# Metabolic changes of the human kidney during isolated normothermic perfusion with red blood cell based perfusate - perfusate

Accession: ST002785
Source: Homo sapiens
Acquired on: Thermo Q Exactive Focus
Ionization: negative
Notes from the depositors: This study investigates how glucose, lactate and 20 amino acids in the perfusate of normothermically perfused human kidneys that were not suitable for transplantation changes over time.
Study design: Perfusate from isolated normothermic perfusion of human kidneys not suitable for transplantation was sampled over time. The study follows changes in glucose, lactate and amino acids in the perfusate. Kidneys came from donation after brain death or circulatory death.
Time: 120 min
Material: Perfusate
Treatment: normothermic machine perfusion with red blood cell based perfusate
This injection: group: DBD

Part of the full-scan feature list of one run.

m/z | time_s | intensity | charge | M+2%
78.959 | 909 | 1.3e5 | - | -
175.008 | 909 | 3.2e4 | - | -
196.903 | 910 | 4.6e4 | - | -
292.836 | 910 | 3.2e4 | - | -
276.887 | 910 | 8.2e4 | - | -
296.829 | 910 | 3.0e4 | - | -
118.927 | 910 | 3.0e4 | - | -
113.024 | 910 | 2.9e4 | - | -
118.999 | 911 | 4.3e4 | - | -
175.017 | 911 | 1.9e5 | - | -
196.895 | 911 | 1.2e5 | - | -
119.069 | 911 | 5.6e4 | - | -
174.899 | 912 | 5.3e4 | - | -
88.040 | 912 | 4.8e4 | - | -
156.894 | 912 | 3.1e4 | - | -
174.895 | 913 | 1.8e5 | - | -
305.875 | 913 | 5.6e4 | - | -
196.903 | 913 | 5.2e4 | - | -
76.970 | 914 | 6.2e4 | - | -
175.017 | 915 | 1.9e5 | - | -
156.895 | 915 | 3.3e4 | - | -
221.066 | 916 | 3.0e4 | - | -
125.900 | 917 | 3.0e4 | - | -
196.903 | 917 | 3.7e4 | - | -
174.909 | 917 | 3.9e4 | - | -
130.060 | 917 | 3.3e4 | - | -
175.005 | 918 | 3.5e4 | - | -
174.893 | 919 | 1.7e5 | - | -
125.900 | 919 | 3.2e4 | - | -
196.903 | 920 | 3.9e4 | - | -
115.007 | 920 | 2.1e5 | - | -
125.900 | 921 | 4.1e4 | - | -
136.991 | 922 | 5.9e4 | - | -
76.970 | 923 | 5.8e4 | - | -
119.070 | 923 | 5.4e4 | - | -
228.008 | 923 | 2.9e4 | - | -
78.958 | 924 | 1.9e5 | - | -
88.988 | 924 | 1.6e5 | - | -
76.970 | 925 | 5.4e4 | - | -
196.903 | 925 | 3.9e4 | - | -
